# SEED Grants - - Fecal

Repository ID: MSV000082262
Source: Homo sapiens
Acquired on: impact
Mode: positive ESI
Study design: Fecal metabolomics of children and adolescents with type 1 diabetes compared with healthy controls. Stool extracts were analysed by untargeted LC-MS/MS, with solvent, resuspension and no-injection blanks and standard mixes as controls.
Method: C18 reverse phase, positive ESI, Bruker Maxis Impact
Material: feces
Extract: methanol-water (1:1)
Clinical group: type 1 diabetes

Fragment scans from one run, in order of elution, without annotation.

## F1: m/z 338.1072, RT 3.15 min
338.1043, int 100
323.1893, int 43
321.2214, int 60
321.1797, int 41
312.9276, int 44
305.2229, int 37
300.1783, int 34
294.9222, int 50
291.0381, int 30
273.0284, int 30
244.1567, int 39
237.1535, int 31
237.0278, int 29
234.0940, int 29
233.0708, int 47
215.0213, int 50
197.0121, int 62
181.0488, int 59
149.0753, int 29
116.9876, int 41
114.0651, int 38
105.0330, int 70

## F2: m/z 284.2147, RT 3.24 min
265.1895, int 8
265.1423, int 6
237.0278, int 5
233.0950, int 11
219.1483, int 8
215.0234, int 5
197.0120, int 5
191.1537, int 4
181.0490, int 12
123.0413, int 6
112.0870, int 29
105.0351, int 6
71.0683, int 8
70.0661, int 100

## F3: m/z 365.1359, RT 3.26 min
365.1390, int 100
363.1834, int 16
363.1353, int 10
349.2065, int 16
347.1935, int 11
346.1895, int 9
345.1793, int 25
331.1853, int 9
327.1707, int 13
313.1517, int 8
307.1513, int 18
249.1115, int 16
247.0833, int 17
231.0880, int 8
229.0743, int 14
225.0714, int 11
181.0501, int 31
173.0993, int 8
167.0702, int 20
164.0715, int 8
149.1058, int 10
107.0855, int 9

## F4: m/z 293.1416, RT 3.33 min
291.1675, int 5
291.1176, int 17
277.1883, int 8
274.1810, int 5
269.0295, int 7
247.0958, int 5
241.0348, int 7
233.0357, int 8
216.0259, int 13
215.0209, int 100
203.0692, int 5
197.0117, int 68
186.0898, int 16
185.0834, int 73
179.0007, int 36
174.9828, int 7
160.9915, int 22
151.0700, int 10
142.0652, int 5
119.0847, int 5
107.0510, int 5
105.0340, int 9

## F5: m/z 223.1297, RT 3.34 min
223.1292, int 100
215.0201, int 21
203.0578, int 33
197.0107, int 24
185.0480, int 35
184.9695, int 19
179.0013, int 15
174.9841, int 23
171.0317, int 13
162.0285, int 11
159.0329, int 13
156.9752, int 13
151.0704, int 27
141.0224, int 12
133.0169, int 12
127.0066, int 19
123.0798, int 13
109.1013, int 14
105.0335, int 44
95.0501, int 12
83.0488, int 11
81.0689, int 20

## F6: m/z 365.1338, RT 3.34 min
363.1879, int 100
349.2066, int 33
347.1068, int 46
345.1792, int 47
329.1029, int 28
301.1281, int 29
295.0757, int 32
277.0707, int 31
267.0492, int 71
263.0785, int 39
247.0823, int 28
215.0207, int 59
211.0739, int 25
197.0106, int 62
181.0499, int 54
179.0016, int 39
167.0693, int 63
160.0748, int 29
151.0718, int 28
137.0603, int 29
123.0846, int 26
105.0337, int 27

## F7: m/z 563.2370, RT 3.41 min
563.2360, int 8
320.1088, int 14
319.1057, int 100
302.0983, int 6
301.0951, int 41
267.1560, int 5
263.0792, int 21
245.0688, int 12
227.0582, int 4

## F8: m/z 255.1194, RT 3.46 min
253.1904, int 49
253.1415, int 5
236.1837, int 20
235.1796, int 100
234.9516, int 17
229.0716, int 5
217.0725, int 4
216.9396, int 5
208.1876, int 5
207.1860, int 36
193.1710, int 4
181.1337, int 7
167.1172, int 7
161.0048, int 5
152.1290, int 4
151.1216, int 8
139.1198, int 6
138.1144, int 22
137.1054, int 11

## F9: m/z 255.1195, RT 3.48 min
255.1206, int 5
253.1903, int 32
245.0691, int 16
236.1830, int 13
235.1799, int 100
234.9511, int 7
209.0485, int 4
207.1848, int 30
207.0538, int 5
205.1013, int 7
181.1326, int 7
167.1164, int 15
152.1298, int 12
151.1224, int 11
139.1205, int 5
138.1138, int 22
137.1074, int 7
95.0605, int 6

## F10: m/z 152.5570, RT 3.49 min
143.0047, int 13
139.0071, int 100
133.9882, int 21
124.9897, int 13
115.9753, int 15
111.0765, int 13
105.0446, int 18
97.9663, int 39

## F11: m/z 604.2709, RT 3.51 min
433.1732, int 5
417.1678, int 4
416.1665, int 20
415.1631, int 100
264.0828, int 5
263.0793, int 50
245.0689, int 29
227.0583, int 9

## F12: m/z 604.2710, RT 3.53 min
433.1736, int 5
417.1679, int 4
416.1666, int 20
415.1632, int 100
264.0828, int 5
263.0793, int 54
245.0688, int 30
227.0581, int 10

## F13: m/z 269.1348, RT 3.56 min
269.1352, int 22
267.2072, int 14
267.1557, int 100
263.0786, int 16
249.1455, int 27
249.1116, int 15
245.0690, int 47
227.0566, int 15
215.0221, int 10
209.1154, int 18
204.0762, int 10
197.0100, int 11
191.1059, int 11
189.0434, int 17
187.0758, int 11
171.0336, int 14
159.0784, int 17
149.0934, int 16
131.0846, int 11
125.0585, int 17
107.0486, int 10
97.0646, int 11

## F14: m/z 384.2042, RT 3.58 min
384.2043, int 100
382.1946, int 10
381.6979, int 17
381.1939, int 9
365.2434, int 8
359.6812, int 5
319.0785, int 3
277.0950, int 5
258.1354, int 16
251.0791, int 8
249.0988, int 22
247.0837, int 7
233.0675, int 6
231.0891, int 20
229.0742, int 6
213.0788, int 8
207.0528, int 6
177.1108, int 4
163.0279, int 3
133.0861, int 8
107.0480, int 5
89.0603, int 12

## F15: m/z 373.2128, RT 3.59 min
371.2482, int 18
371.1656, int 21
359.1982, int 19
355.2091, int 17
319.1109, int 17
302.0959, int 28
301.1017, int 20
283.0884, int 28
257.1032, int 25
249.0966, int 36
247.0828, int 32
231.0898, int 27
229.0744, int 21
209.2004, int 33
177.1118, int 40
161.0587, int 16
149.0596, int 74
144.0775, int 19
137.0580, int 18
133.0850, int 100
107.0508, int 16
89.0603, int 87

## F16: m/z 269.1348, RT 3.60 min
269.1357, int 16
267.2070, int 22
267.1560, int 100
267.1274, int 17
249.1954, int 22
249.1463, int 19
249.1058, int 11
247.0837, int 8
245.0679, int 7
215.0211, int 7
209.1179, int 12
199.0660, int 7
191.1066, int 11
159.0781, int 13
157.0666, int 8
149.0953, int 11
141.0708, int 6
129.0701, int 7
125.0583, int 9
123.0791, int 8
107.0861, int 8
107.0486, int 6

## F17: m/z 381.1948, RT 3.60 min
381.1939, int 100
379.2111, int 32
379.1745, int 17
365.2429, int 13
365.1929, int 10
359.1790, int 11
301.0938, int 10
277.0946, int 19
258.1353, int 46
251.0794, int 16
247.0849, int 13
240.1102, int 13
233.0686, int 13
231.0897, int 8
218.0985, int 8
207.0509, int 14
196.0836, int 9
163.0279, int 9
161.0632, int 9
133.0855, int 15
107.0491, int 17
89.0600, int 21

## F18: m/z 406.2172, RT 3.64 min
406.2171, int 100
404.2117, int 5
403.7108, int 23
403.2085, int 13
389.1978, int 2
381.6966, int 4
381.1909, int 3
321.1208, int 2
277.0953, int 6
251.0808, int 5
240.1101, int 2
233.0724, int 5
225.1448, int 9
221.1366, int 2
207.0519, int 6
196.0848, int 3
181.0402, int 2
177.1108, int 5
174.0710, int 2
144.0764, int 3
133.0858, int 8
89.0602, int 8

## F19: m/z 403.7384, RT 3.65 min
389.0915, int 24
381.1933, int 26
287.1127, int 32
285.0633, int 54
277.0948, int 28
269.1044, int 23
267.0517, int 37
251.0779, int 41
247.0831, int 27
233.0745, int 86
230.0688, int 32
225.1476, int 23
218.0974, int 28
215.0207, int 52
207.0524, int 33
197.0107, int 34
181.0376, int 22
163.0259, int 30
149.0596, int 55
133.0842, int 40
105.0336, int 100
89.0600, int 60

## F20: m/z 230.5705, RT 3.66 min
216.0253, int 9
215.0215, int 100
198.0146, int 7
197.0110, int 81
181.0372, int 5
180.0041, int 5
179.0006, int 53
163.0271, int 8
160.9903, int 27
150.0623, int 5
149.0587, int 33
145.0164, int 5
117.0004, int 6
106.0375, int 9
105.0336, int 86
100.9910, int 5
95.0488, int 12
77.0389, int 10

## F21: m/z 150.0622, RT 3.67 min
106.0379, int 8
105.0344, int 100
95.0487, int 23
77.0389, int 21

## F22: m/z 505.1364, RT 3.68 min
314.0618, int 12
313.0580, int 84
296.0508, int 14
295.0478, int 98
286.0671, int 13
285.0632, int 100
268.0562, int 9
267.0529, int 74
249.0422, int 14
216.0246, int 4
215.0215, int 47
197.0112, int 34
179.0008, int 19
160.9903, int 9

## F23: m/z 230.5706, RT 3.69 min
216.0250, int 8
215.0216, int 100
198.0145, int 7
197.0111, int 82
181.0372, int 4
180.0040, int 4
179.0006, int 53
163.0271, int 8
160.9902, int 26
150.0625, int 4
149.0589, int 34
145.0164, int 5
117.0005, int 5
106.0368, int 9
105.0334, int 92
100.9903, int 4
95.0487, int 12
77.0388, int 10

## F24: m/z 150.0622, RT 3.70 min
106.0381, int 8
105.0343, int 100
95.0488, int 23
77.0389, int 21

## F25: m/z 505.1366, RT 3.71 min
314.0618, int 11
313.0579, int 77
296.0512, int 13
295.0476, int 94
286.0666, int 14
285.0629, int 100
268.0555, int 10
267.0526, int 71
249.0424, int 14
215.0217, int 48
197.0110, int 33
179.0010, int 22
160.9901, int 8

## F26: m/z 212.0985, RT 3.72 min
150.0624, int 6
149.0589, int 47
106.0367, int 10
105.0334, int 100
95.0489, int 9
77.0390, int 7

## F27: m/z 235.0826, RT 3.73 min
233.0767, int 100
223.0098, int 5
219.1807, int 4
219.0132, int 4
215.0227, int 4
197.0113, int 5
168.9939, int 5
150.9833, int 10
149.0576, int 5
118.9999, int 4
105.0337, int 34

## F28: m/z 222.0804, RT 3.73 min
217.0754, int 11
215.0219, int 21
207.0490, int 9
201.0422, int 7
200.0468, int 15
199.0443, int 100
197.0108, int 14
183.0314, int 5
182.0351, int 7
181.0334, int 45
179.0011, int 7
173.0180, int 7
163.0245, int 24
149.0587, int 23
137.0443, int 10
121.0329, int 7
119.0339, int 10
106.0369, int 5
105.0339, int 88
95.0495, int 17
95.0200, int 5
77.0394, int 17

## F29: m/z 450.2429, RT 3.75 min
450.2429, int 100
448.7376, int 2
448.2373, int 7
447.7376, int 15
447.2346, int 30
425.2225, int 4
363.1243, int 2
301.0948, int 3
285.0648, int 3
277.0929, int 4
267.0529, int 2
251.0800, int 5
247.0837, int 2
233.0753, int 6
218.0973, int 3
207.0540, int 3
177.1116, int 5
149.0591, int 2
144.0766, int 2
133.0847, int 8
105.0327, int 2
89.0595, int 7

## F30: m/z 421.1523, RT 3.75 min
421.1527, int 14
419.2430, int 4
301.0926, int 4
285.0647, int 4
248.0874, int 11
247.0841, int 100
233.0769, int 7
230.0760, int 5
229.0736, int 54
217.0753, int 6
215.0213, int 9
211.0633, int 15
197.0119, int 6
179.0024, int 4
149.0589, int 20
105.0331, int 7

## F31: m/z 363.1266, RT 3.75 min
361.2114, int 48
361.1711, int 28
353.1023, int 39
349.1965, int 61
347.1814, int 29
347.0752, int 51
337.0874, int 35
319.0807, int 62
301.0919, int 44
285.0639, int 57
247.0864, int 49
229.0727, int 28
215.0213, int 67
197.0102, int 49
195.1504, int 58
195.0667, int 69
186.0610, int 35
181.0481, int 33
177.0569, int 32
170.0798, int 27
149.0581, int 26
105.0331, int 100

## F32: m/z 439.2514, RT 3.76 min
437.2494, int 20
395.1981, int 4
319.1064, int 4
301.0955, int 17
287.1087, int 4
285.1158, int 8
283.0849, int 6
247.0835, int 5
233.0775, int 100
231.0979, int 11
133.0854, int 7
89.0590, int 7

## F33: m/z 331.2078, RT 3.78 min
331.2077, int 100
329.1927, int 5
319.1020, int 2
315.1644, int 1
301.0966, int 10
283.0828, int 5
275.1198, int 1
273.0989, int 2
265.0759, int 1
259.0840, int 2
257.1035, int 3
247.0845, int 8
229.0731, int 6
217.0743, int 1
211.0616, int 2
150.0632, int 3
149.0586, int 23
125.0957, int 1
123.0791, int 1
121.1003, int 1
105.0675, int 1
105.0335, int 6

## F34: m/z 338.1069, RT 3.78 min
338.1075, int 80
336.2124, int 50
336.1846, int 61
321.2134, int 40
319.2352, int 21
319.1957, int 21
318.2054, int 39
312.9272, int 21
308.1956, int 100
301.0937, int 30
295.1988, int 43
293.2203, int 21
290.1833, int 28
285.0660, int 30
277.1886, int 24
247.0858, int 29
225.1576, int 21
221.0771, int 25
215.0221, int 73
211.1437, int 25
197.0102, int 53
105.0351, int 32

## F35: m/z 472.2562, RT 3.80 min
472.2562, int 100
470.2843, int 2
470.2476, int 5
469.7489, int 14
469.2477, int 22
447.7419, int 2
447.2317, int 2
333.1237, int 2
301.0958, int 4
277.0950, int 4
275.0786, int 3
267.1197, int 2
265.1415, int 2
261.1079, int 3
257.0677, int 2
251.0797, int 2
247.0828, int 2
233.0754, int 7
177.1108, int 4
144.0762, int 3
133.0849, int 6
89.0598, int 6

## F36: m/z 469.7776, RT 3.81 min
468.2605, int 35
467.2609, int 100
447.2363, int 24
347.1696, int 25
345.1768, int 23
344.1702, int 43
337.1029, int 20
301.0937, int 26
285.0617, int 20
277.0942, int 19
275.0777, int 40
261.1072, int 46
257.0671, int 27
251.0814, int 20
247.0861, int 27
233.0766, int 40
177.1112, int 41
166.0885, int 22
149.0605, int 20
144.0762, int 28
133.0861, int 71
89.0583, int 54

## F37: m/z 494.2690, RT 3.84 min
494.2693, int 100
492.7658, int 1
492.2645, int 4
491.7617, int 9
491.2606, int 13
469.2498, int 1
285.0655, int 1
277.0942, int 1
267.1565, int 1
263.0784, int 1
251.0789, int 1
245.0659, int 1
240.1140, int 1
233.0730, int 1
221.1364, int 1
188.1022, int 1
177.1109, int 2
166.0905, int 1
144.0761, int 2
134.0879, int 1
133.0857, int 4
89.0592, int 4

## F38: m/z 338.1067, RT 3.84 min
338.1081, int 48
336.1848, int 57
335.1804, int 15
323.2302, int 19
322.2161, int 15
321.2161, int 63
321.0591, int 17
318.2054, int 17
308.1959, int 93
293.2241, int 58
293.1537, int 29
290.1850, int 31
285.0629, int 31
275.0801, int 16
267.0498, int 17
237.1600, int 46
221.0768, int 20
215.0227, int 100
209.0707, int 15
197.0121, int 59
178.9997, int 37
105.0332, int 18

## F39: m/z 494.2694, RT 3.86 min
494.2692, int 100
492.2632, int 5
491.7615, int 8
491.2618, int 15
469.2478, int 2
397.0142, int 2
333.0652, int 2
321.0149, int 3
311.0801, int 2
303.1118, int 2
277.0928, int 3
267.1554, int 3
240.1096, int 2
233.0767, int 4
215.0231, int 2
209.0698, int 2
197.0112, int 2
177.1108, int 4
161.0543, int 2
133.0855, int 7
105.0345, int 2
89.0594, int 6

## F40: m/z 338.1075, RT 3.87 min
338.1079, int 31
336.1852, int 53
335.1837, int 13
321.2159, int 30
311.0803, int 13
308.1953, int 79
294.2245, int 17
293.2195, int 41
293.1533, int 25
290.1839, int 19
285.0647, int 26
275.2102, int 12
267.0533, int 23
237.1583, int 45
215.0219, int 100
197.0116, int 74
193.0916, int 11
191.1535, int 17
179.0019, int 46
163.0276, int 11
160.9905, int 23
105.0336, int 12

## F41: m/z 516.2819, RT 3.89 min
516.2822, int 100
514.7740, int 1
514.2772, int 3
513.7762, int 7
513.2740, int 10
513.2217, int 1
491.2603, int 1
305.1319, int 1
277.0987, int 1
251.0831, int 1
240.1116, int 1
233.0763, int 1
221.1352, int 1
218.0975, int 1
196.0821, int 1
188.1034, int 1
177.1118, int 3
166.0895, int 1
144.0763, int 3
133.0848, int 5
89.0593, int 3

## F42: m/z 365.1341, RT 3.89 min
365.1332, int 100
363.2186, int 22
363.1795, int 37
349.2470, int 31
349.1966, int 47
321.0150, int 27
309.1664, int 11
293.1333, int 10
285.0625, int 13
267.0558, int 10
265.1369, int 10
251.1243, int 73
247.0803, int 11
233.1136, int 12
233.0757, int 14
215.0210, int 61
209.0693, int 20
197.0116, int 53
191.0590, int 13
179.0009, int 26
160.9893, int 11
107.0493, int 10

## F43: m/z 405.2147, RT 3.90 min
403.2184, int 78
403.1754, int 56
389.1911, int 67
387.2362, int 41
387.1947, int 35
359.2381, int 65
359.1944, int 44
358.2364, int 100
335.1790, int 39
311.0808, int 44
285.0656, int 68
267.0531, int 38
233.0777, int 50
215.0240, int 76
209.0686, int 88
197.0116, int 74
181.0484, int 47
167.0689, int 41
163.0754, int 51
149.0576, int 39
137.0637, int 35
105.0317, int 85

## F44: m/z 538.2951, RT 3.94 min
538.2955, int 100
536.7919, int 1
536.2889, int 4
535.7889, int 5
535.2874, int 11
339.1531, int 1
337.1035, int 4
323.1465, int 1
311.1809, int 1
301.0965, int 2
283.0835, int 1
277.0956, int 2
259.0863, int 1
233.0753, int 1
225.1072, int 1
221.1377, int 1
188.1019, int 1
177.1109, int 3
166.0900, int 2
144.0762, int 3
133.0853, int 7
89.0597, int 4

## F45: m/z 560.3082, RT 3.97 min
560.3087, int 100
558.7996, int 1
558.3031, int 3
557.8026, int 5
557.3008, int 9
443.1939, int 1
351.2125, int 1
351.1761, int 1
349.1945, int 1
349.1657, int 1
338.1053, int 1
337.1024, int 6
277.0953, int 2
259.0841, int 1
249.1435, int 1
221.1392, int 1
188.1038, int 1
177.1112, int 3
166.0903, int 2
144.0764, int 3
133.0851, int 5
89.0596, int 3

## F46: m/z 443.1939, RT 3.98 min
443.1938, int 11
441.2938, int 8
441.2468, int 8
425.2989, int 5
295.1065, int 8
278.0976, int 10
277.0948, int 100
260.0871, int 9
259.0838, int 74
241.0730, int 21
234.0803, int 6
233.0776, int 44
223.0634, int 4

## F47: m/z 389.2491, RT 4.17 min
389.2491, int 100
387.2650, int 2
387.2425, int 2
387.1865, int 1
373.2057, int 1
265.0961, int 1
251.1255, int 1
247.0800, int 1
235.0874, int 1
233.0794, int 1
229.0751, int 1
227.1257, int 1
224.1460, int 1
223.1422, int 4
217.0786, int 2
205.1319, int 3
189.1088, int 1
181.0444, int 1
177.1367, int 4
107.0473, int 1
105.0353, int 1
95.0854, int 1

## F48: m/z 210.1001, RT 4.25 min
184.9669, int 7
176.9809, int 5
174.9840, int 23
158.9883, int 5
156.9740, int 8
151.0261, int 4
150.0608, int 9
149.0586, int 54
138.9614, int 7
106.0370, int 13
105.0329, int 100
95.0472, int 11
93.0688, int 6
84.9597, int 8
77.0396, int 7

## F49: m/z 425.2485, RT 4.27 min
425.2489, int 100
423.2332, int 28
409.3049, int 4
407.2863, int 4
311.2188, int 5
294.2127, int 7
293.2091, int 20
289.0988, int 3
275.1973, int 3
247.0859, int 2
223.1286, int 3
195.1364, int 3
165.1260, int 4
163.0751, int 4
155.1055, int 8
151.1110, int 6
140.1145, int 3
139.1112, int 13
119.0857, int 3
114.0653, int 21
109.1006, int 4
105.0330, int 3

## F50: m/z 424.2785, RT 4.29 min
421.2543, int 5
421.2166, int 5
379.2580, int 5
311.2217, int 12
294.2130, int 14
293.2094, int 55
275.1992, int 18
223.1310, int 10
211.1315, int 13
193.1214, int 6
181.1213, int 5
173.1173, int 5
165.1272, int 9
163.1100, int 6
155.1060, int 14
151.1113, int 13
139.1108, int 22
137.0946, int 4
119.0842, int 5
115.0682, int 6
114.0657, int 100
109.1007, int 6

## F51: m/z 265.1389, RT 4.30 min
265.1376, int 78
263.2106, int 36
249.2295, int 61
249.1444, int 100
229.0712, int 27
217.0738, int 27
215.0213, int 54
197.0093, int 34
172.0467, int 45
163.0327, int 36
160.9918, int 31
152.1296, int 66
151.1199, int 30
137.0601, int 25
135.0790, int 26
131.0848, int 27
121.1007, int 35
115.0068, int 34
105.0350, int 30
98.9773, int 29
95.0500, int 26
84.9607, int 26

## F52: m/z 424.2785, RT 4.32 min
424.2799, int 9
311.2197, int 16
294.2133, int 13
293.2096, int 73
276.2029, int 5
275.1990, int 17
247.2040, int 7
223.1304, int 10
211.1323, int 13
209.0771, int 5
193.1216, int 10
181.1208, int 7
177.1252, int 5
165.1263, int 9
163.1091, int 7
155.1057, int 12
151.1113, int 11
139.1113, int 15
137.0959, int 5
125.0960, int 7
114.0655, int 100
109.1010, int 7

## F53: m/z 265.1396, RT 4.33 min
265.1391, int 69
261.0970, int 62
249.1453, int 91
245.0683, int 45
233.0730, int 30
231.0880, int 26
221.0700, int 34
215.0204, int 100
201.0407, int 30
197.0109, int 70
179.0005, int 35
172.0463, int 50
167.0693, int 29
165.1376, int 34
165.0863, int 33
163.0382, int 38
158.0766, int 25
144.9895, int 29
133.0996, int 31
109.0998, int 35
105.0325, int 60
93.0702, int 25

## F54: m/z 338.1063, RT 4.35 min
338.1059, int 27
336.1844, int 100
335.1793, int 55
321.2527, int 25
320.2346, int 9
319.2367, int 15
303.2365, int 8
301.2252, int 5
291.1100, int 34
290.2108, int 9
289.0913, int 6
273.1006, int 32
271.0839, int 7
255.0884, int 14
243.0903, int 7
217.0706, int 8
215.0219, int 10
197.0124, int 10
181.0484, int 6
179.0009, int 6
167.0670, int 14
165.1380, int 6

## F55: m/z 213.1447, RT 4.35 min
166.1215, int 11
150.0630, int 5
149.0582, int 45
110.0587, int 5
106.0384, int 7
105.0331, int 100
95.0471, int 9
84.9605, int 10
77.0392, int 8

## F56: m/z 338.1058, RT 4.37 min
338.1069, int 82
336.2528, int 23
336.1846, int 100
335.1807, int 73
321.2534, int 80
319.2355, int 27
303.2388, int 49
294.9141, int 32
291.1109, int 96
287.1152, int 20
285.0615, int 16
273.0995, int 92
269.1042, int 16
255.0934, int 40
237.0784, int 18
217.0715, int 21
215.0198, int 50
199.0605, int 17
197.0094, int 20
167.0710, int 43
105.0320, int 21
91.0531, int 19

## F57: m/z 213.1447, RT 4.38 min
153.0201, int 5
149.0586, int 52
135.1159, int 7
106.0372, int 7
105.0695, int 7
105.0328, int 100
95.0492, int 10
93.0697, int 4
84.9591, int 10
77.0391, int 9

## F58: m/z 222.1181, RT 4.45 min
217.0728, int 41
213.0776, int 51
203.0574, int 19
199.0608, int 23
195.0672, int 29
193.0376, int 13
189.0414, int 15
185.0476, int 18
175.0278, int 16
167.0208, int 34
157.0169, int 15
155.0362, int 22
149.0108, int 95
146.9953, int 17
137.0273, int 15
131.0010, int 100
128.9844, int 23
112.9902, int 27
109.1006, int 14
100.9905, int 14
98.9759, int 18
91.0536, int 14

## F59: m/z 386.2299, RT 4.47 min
370.1963, int 21
369.1920, int 67
368.1805, int 19
367.1771, int 88
351.1812, int 57
349.1664, int 48
287.1150, int 100
277.2144, int 39
269.1041, int 83
251.0920, int 20
247.0837, int 63
229.0719, int 30
222.1191, int 29
165.1263, int 22
149.0107, int 19
147.1166, int 24
131.0002, int 19
121.1009, int 20
119.0846, int 18
109.1009, int 23
93.0696, int 22
81.0697, int 22

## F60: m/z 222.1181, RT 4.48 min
217.0732, int 47
213.0775, int 41
199.0629, int 30
195.0692, int 25
193.0376, int 20
175.0277, int 16
167.0217, int 40
165.0079, int 17
155.0376, int 15
149.0109, int 100
141.0211, int 17
134.0951, int 93
131.0008, int 85
128.9847, int 17
119.0730, int 16
116.9844, int 16
112.9889, int 22
110.9747, int 23
105.0340, int 21
98.9748, int 31
91.0544, int 18
67.0545, int 16
